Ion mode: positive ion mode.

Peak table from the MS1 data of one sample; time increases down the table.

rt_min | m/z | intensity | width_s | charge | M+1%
14.98 | 241.887 | 2.4e1 | 5 | - | -
14.98 | 672.644 | 1.2e1 | 9 | - | -
14.98 | 670.637 | 9.6e0 | 4 | - | -
14.98 | 567.586 | 1.2e1 | 5 | - | -
14.99 | 478.436 | 1.1e1 | 9 | - | -
15.00 | 142.992 | 3.2e1 | 7 | - | -
15.00 | 606.601 | 2.5e1 | 6 | - | -
15.00 | 113.967 | 2.0e1 | 5 | - | -
15.01 | 146.982 | 2.1e1 | 4 | - | -
15.01 | 602.571 | 1.8e1 | 4 | - | -
15.01 | 495.462 | 1.0e1 | 4 | - | -
15.02 | 873.439 | 3.7e1 | 19 | 1 | 36
15.02 | 590.578 | 2.6e1 | 16 | - | -
15.02 | 565.557 | 1.5e1 | 3 | - | -
15.02 | 539.536 | 1.5e1 | 5 | - | -
15.02 | 542.565 | 1.2e1 | 9 | - | -
15.03 | 574.535 | 2.2e1 | 8 | - | -
15.03 | 156.996 | 2.1e1 | 11 | - | -
15.03 | 103.957 | 1.4e1 | 5 | - | -
15.03 | 101.966 | 1.1e1 | 5 | - | -
15.03 | 716.216 | 1.0e1 | 4 | - | -
15.03 | 624.651 | 2.9e1 | 10 | - | -
15.03 | 453.790 | 2.8e1 | 7 | - | -
15.03 | 614.570 | 1.7e1 | 5 | - | -
15.03 | 621.620 | 1.5e1 | 8 | - | -
15.03 | 102.129 | 1.1e1 | 17 | - | -
15.04 | 245.888 | 4.5e1 | 6 | - | -
15.04 | 142.996 | 3.5e1 | 12 | - | -
15.04 | 100.957 | 2.3e1 | 4 | - | -
15.04 | 604.584 | 2.2e1 | 7 | - | -
15.04 | 570.610 | 1.3e1 | 4 | - | -
15.04 | 635.643 | 1.1e1 | 11 | - | -
15.05 | 536.525 | 2.7e1 | 4 | - | -
15.05 | 650.662 | 2.5e1 | 8 | - | -
15.05 | 632.611 | 2.4e1 | 3 | - | -
15.05 | 146.986 | 2.2e1 | 11 | - | -
15.05 | 540.558 | 2.1e1 | 6 | - | -
15.05 | 482.476 | 1.8e1 | 10 | - | -
15.05 | 485.293 | 1.5e1 | 3 | - | -
15.05 | 542.461 | 1.0e1 | 5 | - | -
15.05 | 449.272 | 9.1e0 | 4 | - | -
15.06 | 686.665 | 1.6e1 | 4 | - | -
15.06 | 244.891 | 1.5e1 | 8 | - | -
15.06 | 692.706 | 1.0e1 | 5 | - | -
15.06 | 408.377 | 9.1e0 | 4 | - | -
15.07 | 101.073 | 4.2e1 | 21 | - | -
15.07 | 875.435 | 1.9e1 | 7 | - | -
15.07 | 549.520 | 1.6e1 | 3 | - | -
15.08 | 507.269 | 2.9e1 | 5 | - | -
15.08 | 568.573 | 2.4e1 | 9 | - | -
15.08 | 558.501 | 1.4e1 | 8 | - | -
15.08 | 136.026 | 1.3e1 | 3 | - | -
15.08 | 247.877 | 9.0e0 | 3 | - | -
15.09 | 578.566 | 3.4e1 | 14 | - | -
15.09 | 522.512 | 3.2e1 | 6 | - | -
15.09 | 113.518 | 1.7e1 | 4 | - | -
15.09 | 644.621 | 1.5e1 | 11 | - | -
15.09 | 507.491 | 1.1e1 | 7 | - | -
15.09 | 542.578 | 8.9e0 | 5 | - | -
15.09 | 508.490 | 3.3e1 | 9 | - | -
15.09 | 100.961 | 2.3e1 | 15 | - | -
15.09 | 602.562 | 1.9e1 | 5 | - | -
15.09 | 182.194 | 1.6e1 | 7 | - | -
15.09 | 518.471 | 1.6e1 | 15 | - | -
15.09 | 586.551 | 1.6e1 | 4 | - | -
15.09 | 527.531 | 1.0e1 | 4 | - | -
15.10 | 638.651 | 2.7e1 | 8 | - | -
15.10 | 466.271 | 1.5e1 | 4 | - | -
15.10 | 535.499 | 1.4e1 | 6 | - | -
15.10 | 571.476 | 1.3e1 | 6 | - | -
15.10 | 626.557 | 1.1e1 | 9 | - | -
15.11 | 538.536 | 3.1e1 | 6 | - | -
15.11 | 541.202 | 2.6e1 | 5 | - | -
15.11 | 520.494 | 2.2e1 | 4 | - | -
15.11 | 637.640 | 1.8e1 | 5 | - | -
15.11 | 113.522 | 1.8e1 | 4 | - | -
15.11 | 525.535 | 1.1e1 | 10 | - | -
15.11 | 109.520 | 9.1e0 | 10 | - | -
15.12 | 114.018 | 3.3e1 | 14 | - | -
15.12 | 550.537 | 3.0e1 | 11 | - | -
15.12 | 540.548 | 2.8e1 | 5 | - | -
15.12 | 506.471 | 2.7e1 | 7 | - | -
15.12 | 664.682 | 1.8e1 | 6 | - | -
15.12 | 644.602 | 1.6e1 | 7 | - | -
15.12 | 579.579 | 1.6e1 | 4 | - | -
15.12 | 625.635 | 1.2e1 | 6 | - | -
15.12 | 611.640 | 1.0e1 | 4 | - | -
15.13 | 138.980 | 3.0e1 | 4 | - | -
15.13 | 117.963 | 2.6e1 | 20 | - | -
15.13 | 113.966 | 2.5e1 | 8 | - | -
15.13 | 537.524 | 1.7e1 | 4 | - | -
15.13 | 658.630 | 1.6e1 | 6 | - | -
15.13 | 178.996 | 1.2e1 | 6 | - | -
15.13 | 163.996 | 1.1e1 | 6 | - | -
15.13 | 413.341 | 1.0e1 | 4 | - | -
15.13 | 111.281 | 1.0e1 | 4 | - | -
15.14 | 165.994 | 3.9e1 | 16 | - | -
15.14 | 142.995 | 3.8e1 | 6 | - | -
15.14 | 576.547 | 3.4e1 | 5 | - | -
15.14 | 138.985 | 3.3e1 | 6 | - | -
15.14 | 526.535 | 2.1e1 | 8 | - | -
15.14 | 630.597 | 1.9e1 | 4 | - | -
15.14 | 539.197 | 1.7e1 | 5 | - | -
15.14 | 553.544 | 1.6e1 | 5 | - | -
15.14 | 338.353 | 1.5e1 | 5 | - | -
15.14 | 609.618 | 1.4e1 | 4 | - | -
15.14 | 105.959 | 1.3e1 | 3 | - | -
15.14 | 548.515 | 2.7e1 | 6 | - | -
15.14 | 453.795 | 2.6e1 | 7 | - | -
15.14 | 518.458 | 1.7e1 | 5 | - | -
15.14 | 445.323 | 1.1e1 | 5 | - | -
15.15 | 538.546 | 2.9e1 | 4 | - | -
15.15 | 124.966 | 1.7e1 | 7 | - | -
15.15 | 581.585 | 1.6e1 | 3 | - | -
15.15 | 645.601 | 1.6e1 | 2 | - | -
15.15 | 533.498 | 1.3e1 | 4 | - | -
15.15 | 354.934 | 1.0e1 | 6 | - | -
15.16 | 284.912 | 4.2e1 | 7 | - | -
15.17 | 498.511 | 2.0e1 | 5 | - | -
15.17 | 619.599 | 1.6e1 | 5 | - | -
15.17 | 715.206 | 1.6e1 | 4 | - | -
15.17 | 532.494 | 1.4e1 | 2 | - | -
15.17 | 637.655 | 1.4e1 | 6 | - | -
15.17 | 101.968 | 1.3e1 | 9 | - | -
15.17 | 207.021 | 1.1e1 | 4 | - | -
15.18 | 592.580 | 2.9e1 | 4 | - | -
15.18 | 632.611 | 2.4e1 | 4 | 1 | 60
15.18 | 506.483 | 2.2e1 | 10 | - | -
15.18 | 183.968 | 2.0e1 | 11 | - | -
15.18 | 156.992 | 1.9e1 | 4 | - | -
15.18 | 758.578 | 1.7e1 | 5 | - | -
15.18 | 158.966 | 1.6e1 | 5 | - | -
15.18 | 302.904 | 1.5e1 | 4 | - | -
15.18 | 577.562 | 1.4e1 | 4 | - | -
15.18 | 125.978 | 1.3e1 | 6 | - | -
15.18 | 282.915 | 1.2e1 | 7 | - | -
15.18 | 542.564 | 1.2e1 | 12 | - | -
15.18 | 544.497 | 1.1e1 | 5 | - | -
15.18 | 716.560 | 1.0e1 | 5 | - | -
15.18 | 111.278 | 9.1e0 | 3 | - | -
15.19 | 546.509 | 3.2e1 | 7 | - | -
15.19 | 560.528 | 2.5e1 | 10 | - | -
15.19 | 518.474 | 1.7e1 | 5 | - | -
15.19 | 467.283 | 1.5e1 | 3 | - | -
15.19 | 381.212 | 1.2e1 | 4 | - | -
15.20 | 156.998 | 1.7e1 | 8 | - | -
15.20 | 185.994 | 1.5e1 | 9 | - | -
15.20 | 570.588 | 1.3e1 | 7 | - | -
15.20 | 110.520 | 8.1e0 | 5 | - | -
15.20 | 540.552 | 3.1e1 | 10 | - | -
15.20 | 839.511 | 3.0e1 | 4 | - | -
15.20 | 567.571 | 1.8e1 | 8 | - | -
15.20 | 514.538 | 1.6e1 | 4 | - | -
15.20 | 840.528 | 1.4e1 | 8 | - | -
15.20 | 465.279 | 1.4e1 | 4 | - | -
15.21 | 141.963 | 4.7e1 | 6 | - | -
15.21 | 552.561 | 3.9e1 | 5 | - | -
15.21 | 550.534 | 3.8e1 | 5 | - | -
15.21 | 548.525 | 3.6e1 | 6 | - | -
15.21 | 522.502 | 3.4e1 | 10 | - | -
15.21 | 138.981 | 3.1e1 | 4 | - | -
15.21 | 660.644 | 2.8e1 | 8 | - | -
15.21 | 620.624 | 2.4e1 | 4 | - | -
15.21 | 528.544 | 2.0e1 | 4 | - | -
15.21 | 137.970 | 1.7e1 | 11 | - | -
15.21 | 102.125 | 9.1e0 | 5 | - | -
15.22 | 618.597 | 3.5e1 | 9 | - | -
15.22 | 620.614 | 2.9e1 | 10 | - | -
15.22 | 648.651 | 2.6e1 | 8 | - | -
15.22 | 482.483 | 2.6e1 | 3 | - | -
15.22 | 834.538 | 2.5e1 | 4 | - | -
15.22 | 638.657 | 1.8e1 | 3 | - | -
15.22 | 302.912 | 1.6e1 | 4 | - | -
15.22 | 571.486 | 1.5e1 | 4 | - | -
15.22 | 561.522 | 1.4e1 | 5 | - | -
15.22 | 427.313 | 1.4e1 | 4 | - | -
15.23 | 101.509 | 4.3e1 | 33 | - | -
15.23 | 566.561 | 4.1e1 | 5 | - | -
15.23 | 110.020 | 3.9e1 | 45 | - | -
15.23 | 534.507 | 2.9e1 | 10 | - | -
15.23 | 338.343 | 2.7e1 | 9 | - | -
15.23 | 512.529 | 2.6e1 | 5 | - | -
15.23 | 533.488 | 1.9e1 | 4 | - | -
15.23 | 598.622 | 1.2e1 | 11 | - | -
15.23 | 452.420 | 1.2e1 | 6 | - | -
15.23 | 136.025 | 1.1e1 | 6 | - | -
15.23 | 484.377 | 8.5e0 | 5 | - | -
15.24 | 113.968 | 3.3e1 | 13 | - | -
15.24 | 873.436 | 3.2e1 | 6 | - | -
15.24 | 662.658 | 2.4e1 | 10 | - | -
15.24 | 577.550 | 2.0e1 | 7 | - | -
15.24 | 167.988 | 1.9e1 | 5 | - | -
15.24 | 609.613 | 1.9e1 | 3 | - | -
15.24 | 678.686 | 1.4e1 | 10 | - | -
15.24 | 369.296 | 1.4e1 | 6 | - | -
15.25 | 568.586 | 3.2e1 | 5 | - | -
15.25 | 588.550 | 2.6e1 | 6 | - | -
15.25 | 504.463 | 1.2e1 | 8 | - | -
15.25 | 481.449 | 9.1e0 | 6 | - | -
15.25 | 165.995 | 4.6e1 | 12 | - | -
15.25 | 101.011 | 3.6e1 | 40 | - | -
15.25 | 114.017 | 3.2e1 | 9 | - | -
15.25 | 596.604 | 3.1e1 | 9 | 1 | 36
15.25 | 678.672 | 2.7e1 | 4 | - | -
15.25 | 241.891 | 2.6e1 | 11 | - | -
15.25 | 286.905 | 1.9e1 | 4 | - | -
15.25 | 672.651 | 1.5e1 | 5 | - | -
15.25 | 633.615 | 1.3e1 | 5 | - | -
15.25 | 758.558 | 1.3e1 | 5 | - | -
15.26 | 564.553 | 4.9e1 | 11 | - | -
15.26 | 610.632 | 2.7e1 | 13 | 1 | 56
15.26 | 602.573 | 2.6e1 | 9 | - | -
15.26 | 688.680 | 1.6e1 | 9 | - | -
15.26 | 140.959 | 1.4e1 | 4 | - | -
15.27 | 606.598 | 3.5e1 | 15 | - | -
15.27 | 604.588 | 2.8e1 | 4 | 1 | 61
15.27 | 582.596 | 2.8e1 | 7 | - | -
15.27 | 549.527 | 2.2e1 | 6 | - | -
15.27 | 494.473 | 2.2e1 | 3 | - | -
15.27 | 593.596 | 2.1e1 | 3 | - | -
15.27 | 817.528 | 1.6e1 | 4 | - | -
15.27 | 927.242 | 1.5e1 | 7 | - | -
15.27 | 102.508 | 1.3e1 | 12 | - | -
15.28 | 138.985 | 3.3e1 | 4 | - | -
15.28 | 520.493 | 2.8e1 | 3 | - | -
15.28 | 589.547 | 2.3e1 | 11 | - | -
15.28 | 256.912 | 2.0e1 | 5 | - | -
15.28 | 600.571 | 1.9e1 | 5 | - | -
15.28 | 183.972 | 1.6e1 | 5 | - | -
15.28 | 101.972 | 1.3e1 | 4 | - | -
15.28 | 601.537 | 1.3e1 | 4 | - | -
15.28 | 111.281 | 1.1e1 | 7 | - | -
15.28 | 449.276 | 9.1e0 | 5 | - | -
15.29 | 536.526 | 4.6e1 | 15 | - | -
15.29 | 608.617 | 3.5e1 | 11 | - | -
15.29 | 632.617 | 2.5e1 | 7 | - | -
15.29 | 588.557 | 2.4e1 | 6 | - | -
15.29 | 535.511 | 2.2e1 | 14 | - | -
15.29 | 875.442 | 1.8e1 | 5 | - | -
15.29 | 492.465 | 1.6e1 | 4 | - | -
15.29 | 704.703 | 1.5e1 | 6 | - | -
15.29 | 478.441 | 1.1e1 | 3 | - | -
15.30 | 524.521 | 4.8e1 | 8 | - | -
15.30 | 538.538 | 4.3e1 | 7 | - | -
15.30 | 674.663 | 2.2e1 | 11 | - | -
15.30 | 619.606 | 1.9e1 | 4 | - | -
15.30 | 603.569 | 1.7e1 | 4 | - | -
15.30 | 635.646 | 1.4e1 | 5 | - | -
15.31 | 592.588 | 4.5e1 | 6 | 1 | 50
15.31 | 562.531 | 4.1e1 | 11 | - | -
15.31 | 594.292 | 3.6e1 | 4 | - | -
15.31 | 644.602 | 2.6e1 | 2 | - | -
15.31 | 110.521 | 1.2e1 | 4 | - | -
15.31 | 589.238 | 1.1e1 | 5 | - | -
15.31 | 522.507 | 4.1e1 | 13 | - | -
15.31 | 634.623 | 3.3e1 | 8 | - | -
15.31 | 638.667 | 2.3e1 | 7 | - | -
15.31 | 560.528 | 2.1e1 | 6 | - | -
15.31 | 567.577 | 1.8e1 | 2 | - | -
15.31 | 484.490 | 1.8e1 | 14 | - | -
15.31 | 509.488 | 1.8e1 | 5 | - | -
15.31 | 137.971 | 1.4e1 | 6 | - | -
15.31 | 113.523 | 1.3e1 | 5 | - | -
15.32 | 138.981 | 3.4e1 | 14 | - | -
15.32 | 650.660 | 2.9e1 | 11 | - | -
15.32 | 579.569 | 2.6e1 | 10 | - | -
15.32 | 839.500 | 2.6e1 | 3 | - | -
15.32 | 658.643 | 2.5e1 | 6 | - | -
15.32 | 563.547 | 2.3e1 | 5 | - | -
15.32 | 541.213 | 2.2e1 | 6 | - | -
15.32 | 558.511 | 2.0e1 | 8 | - | -
15.32 | 504.444 | 1.1e1 | 7 | - | -
15.32 | 626.656 | 1.0e1 | 4 | - | -
15.33 | 526.533 | 3.1e1 | 7 | - | -
15.33 | 548.525 | 3.0e1 | 8 | - | -
15.33 | 560.520 | 3.0e1 | 7 | - | -
15.33 | 539.531 | 2.3e1 | 7 | - | -
15.33 | 518.474 | 1.9e1 | 7 | - | -
15.33 | 302.899 | 1.4e1 | 5 | - | -
15.33 | 224.993 | 1.4e1 | 4 | - | -
15.34 | 572.525 | 2.7e1 | 3 | - | -
15.34 | 581.586 | 2.4e1 | 5 | - | -
15.34 | 615.574 | 2.2e1 | 4 | - | -
15.34 | 553.557 | 1.9e1 | 4 | - | -
15.34 | 465.265 | 1.5e1 | 4 | - | -
15.34 | 447.260 | 1.4e1 | 6 | - | -
15.34 | 399.308 | 9.6e0 | 10 | - | -
15.35 | 594.601 | 3.7e1 | 7 | - | -
15.35 | 604.576 | 3.3e1 | 8 | - | -
15.35 | 142.996 | 3.0e1 | 5 | - | -
15.35 | 636.643 | 2.9e1 | 5 | - | -
15.35 | 676.685 | 2.3e1 | 3 | - | -
15.35 | 621.627 | 2.3e1 | 7 | - | -
15.35 | 494.813 | 2.2e1 | 10 | - | -
15.35 | 928.258 | 1.7e1 | 3 | - | -
15.35 | 677.662 | 1.5e1 | 11 | - | -
15.35 | 101.964 | 1.2e1 | 5 | - | -
15.35 | 178.995 | 1.0e1 | 10 | - | -
15.36 | 510.504 | 4.2e1 | 6 | - | -
15.36 | 610.616 | 3.0e1 | 8 | - | -
15.36 | 546.504 | 2.7e1 | 6 | - | -
15.36 | 647.641 | 2.6e1 | 5 | - | -
15.36 | 628.586 | 2.4e1 | 6 | - | -
15.36 | 686.648 | 1.9e1 | 5 | - | -
15.36 | 445.331 | 1.7e1 | 3 | - | -
15.36 | 640.588 | 1.6e1 | 5 | - | -
15.36 | 538.541 | 4.1e1 | 5 | - | -
15.36 | 520.489 | 3.3e1 | 5 | - | -
15.36 | 574.531 | 3.1e1 | 5 | - | -
15.36 | 654.613 | 1.6e1 | 5 | - | -
15.37 | 590.562 | 2.8e1 | 3 | - | -
15.37 | 494.472 | 2.8e1 | 5 | - | -
15.37 | 670.655 | 1.2e1 | 4 | - | -
15.38 | 602.573 | 3.6e1 | 4 | - | -
15.38 | 632.622 | 3.1e1 | 4 | - | -
15.38 | 507.271 | 2.6e1 | 4 | - | -
15.38 | 679.683 | 1.8e1 | 5 | - | -
15.38 | 530.478 | 1.7e1 | 4 | - | -
15.38 | 146.990 | 1.7e1 | 4 | - | -
15.39 | 574.541 | 3.4e1 | 11 | - | -
15.39 | 512.517 | 2.8e1 | 9 | - | -
15.39 | 494.485 | 2.7e1 | 6 | - | -
15.39 | 117.966 | 2.0e1 | 14 | - | -
15.39 | 201.981 | 9.1e0 | 5 | - | -
15.40 | 245.889 | 4.3e1 | 3 | - | -
15.40 | 582.599 | 4.3e1 | 8 | - | -
15.40 | 619.588 | 3.1e1 | 4 | - | -
15.40 | 546.494 | 2.1e1 | 5 | - | -
15.40 | 573.513 | 1.7e1 | 4 | - | -
15.40 | 100.960 | 1.7e1 | 5 | - | -
15.40 | 188.979 | 1.0e1 | 5 | - | -
15.41 | 623.639 | 2.6e1 | 3 | - | -
15.41 | 834.559 | 2.5e1 | 4 | - | -
15.41 | 138.985 | 2.5e1 | 5 | - | -
15.41 | 539.543 | 2.3e1 | 8 | - | -
15.41 | 558.504 | 2.1e1 | 6 | - | -
15.41 | 468.462 | 1.6e1 | 5 | - | -
15.42 | 606.604 | 4.4e1 | 3 | - | -
15.42 | 142.992 | 3.6e1 | 32 | - | -
15.42 | 630.594 | 2.9e1 | 6 | - | -
15.42 | 873.442 | 2.4e1 | 7 | - | -
15.42 | 538.532 | 4.9e1 | 13 | - | -
15.42 | 565.555 | 3.1e1 | 6 | - | -
15.42 | 616.577 | 2.8e1 | 8 | - | -
15.42 | 577.557 | 2.7e1 | 8 | - | -
15.42 | 103.960 | 1.7e1 | 24 | - | -
15.42 | 167.988 | 1.5e1 | 4 | - | -
15.43 | 596.617 | 4.2e1 | 20 | - | -
15.43 | 636.654 | 3.4e1 | 19 | - | -
15.43 | 245.884 | 3.3e1 | 5 | - | -
15.43 | 313.269 | 3.2e1 | 5 | - | -
15.43 | 621.614 | 2.2e1 | 7 | - | -
15.43 | 715.189 | 1.9e1 | 6 | - | -
15.43 | 492.462 | 1.7e1 | 4 | - | -
15.43 | 651.660 | 1.6e1 | 5 | - | -
15.43 | 452.398 | 1.5e1 | 3 | - | -
15.43 | 653.686 | 1.1e1 | 6 | - | -
15.43 | 486.508 | 9.1e0 | 5 | - | -
15.44 | 839.513 | 3.1e1 | 7 | - | -
15.44 | 624.643 | 3.0e1 | 7 | - | -
15.44 | 453.789 | 2.9e1 | 10 | - | -
15.44 | 498.511 | 2.7e1 | 5 | - | -
15.44 | 635.637 | 2.5e1 | 3 | - | -
15.44 | 663.674 | 1.9e1 | 5 | - | -
15.44 | 167.993 | 1.6e1 | 6 | - | -
15.44 | 101.967 | 1.3e1 | 6 | - | -
15.44 | 705.704 | 1.0e1 | 4 | - | -
15.44 | 125.976 | 1.0e1 | 5 | - | -
15.45 | 146.984 | 3.2e1 | 24 | - | -
15.45 | 520.497 | 2.6e1 | 4 | - | -
15.45 | 602.560 | 2.6e1 | 4 | - | -
15.45 | 525.525 | 2.2e1 | 7 | - | -
15.45 | 518.489 | 2.0e1 | 4 | - | -
15.45 | 558.513 | 1.8e1 | 8 | - | -
15.45 | 561.509 | 1.8e1 | 4 | - | -
15.45 | 445.307 | 1.2e1 | 5 | - | -
15.45 | 687.678 | 1.0e1 | 5 | - | -
15.46 | 510.501 | 4.5e1 | 5 | - | -
15.46 | 551.540 | 3.1e1 | 13 | - | -
15.46 | 588.557 | 2.9e1 | 4 | - | -
15.46 | 644.614 | 2.8e1 | 11 | - | -
15.46 | 567.555 | 2.6e1 | 5 | - | -
15.46 | 494.476 | 2.3e1 | 9 | 3 | 90
15.46 | 619.600 | 1.8e1 | 8 | - | -
15.46 | 639.665 | 1.4e1 | 4 | - | -
15.46 | 113.520 | 1.4e1 | 3 | - | -
15.47 | 567.577 | 2.6e1 | 5 | - | -
15.47 | 593.588 | 2.6e1 | 4 | - | -
15.47 | 575.545 | 1.8e1 | 4 | - | -
15.47 | 487.365 | 1.2e1 | 4 | - | -
15.47 | 128.958 | 9.0e0 | 3 | - | -
15.47 | 608.622 | 4.7e1 | 6 | - | -
15.47 | 165.993 | 3.6e1 | 11 | - | -
15.47 | 142.996 | 2.9e1 | 7 | - | -
15.47 | 537.525 | 2.8e1 | 5 | - | -
15.47 | 579.562 | 2.3e1 | 5 | - | -
15.47 | 684.641 | 9.1e0 | 4 | - | -
15.48 | 548.526 | 4.1e1 | 10 | - | -
15.48 | 648.651 | 3.6e1 | 3 | - | -
15.48 | 660.645 | 3.0e1 | 9 | - | -
